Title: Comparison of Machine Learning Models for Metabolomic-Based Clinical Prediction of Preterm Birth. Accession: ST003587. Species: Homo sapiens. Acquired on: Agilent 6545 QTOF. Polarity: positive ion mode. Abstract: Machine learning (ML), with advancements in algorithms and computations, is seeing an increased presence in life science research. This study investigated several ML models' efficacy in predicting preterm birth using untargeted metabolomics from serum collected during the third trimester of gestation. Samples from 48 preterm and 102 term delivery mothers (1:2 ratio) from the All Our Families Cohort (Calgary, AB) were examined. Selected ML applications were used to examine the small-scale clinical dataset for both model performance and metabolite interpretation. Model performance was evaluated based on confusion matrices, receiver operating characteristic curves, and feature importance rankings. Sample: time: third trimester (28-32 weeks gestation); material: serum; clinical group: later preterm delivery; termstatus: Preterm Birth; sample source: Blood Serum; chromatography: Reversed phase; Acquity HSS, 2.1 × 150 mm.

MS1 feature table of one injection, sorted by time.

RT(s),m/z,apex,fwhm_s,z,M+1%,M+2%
191,242.100,8.0e2,5,-,-,-
192,195.110,1.5e3,3,-,-,-
192,176.128,5.8e2,3,-,-,-
192,185.128,1.3e3,3,-,-,-
192,193.084,6.7e2,5,-,-,-
192,100.112,5.7e2,28,-,-,-
192,186.045,4.0e2,4,-,-,-
193,287.110,8.9e2,5,-,-,-
193,146.118,7.3e2,3,-,-,-
193,380.253,6.2e2,3,-,-,-
194,277.123,4.4e2,8,-,-,-
194,168.101,5.2e2,6,-,-,-
194,266.100,4.5e2,2,-,-,-
195,239.031,7.4e2,4,-,-,-
195,165.053,6.8e2,3,-,-,-
195,215.089,1.7e3,4,-,-,-
195,115.075,5.3e2,2,-,-,-
195,323.157,1.3e3,11,-,-,-
195,283.165,8.2e2,10,-,-,-
195,214.143,6.9e2,3,-,-,-
195,175.034,5.3e2,4,-,-,-
195,179.069,3.8e2,8,-,-,-
196,237.084,1.2e3,3,-,-,-
196,143.070,1.0e3,4,-,-,-
196,276.143,6.8e2,4,-,-,-
196,196.096,1.1e3,4,-,-,-
196,165.112,6.9e2,3,-,-,-
196,61.508,6.7e2,59,-,-,-
196,183.099,4.9e2,3,-,-,-
196,404.215,2.3e3,3,1,22,-
196,395.177,4.7e2,10,-,-,-
196,249.064,3.4e2,2,-,-,-
197,303.140,1.6e3,7,-,-,-
197,335.157,5.2e2,9,-,-,-
197,221.091,4.1e2,6,-,-,-
197,220.146,1.0e3,4,-,-,-
197,109.100,3.6e2,2,-,-,-
197,189.075,6.5e2,7,-,-,-
197,302.129,4.9e2,10,-,-,-
198,185.115,1.7e3,3,-,-,-
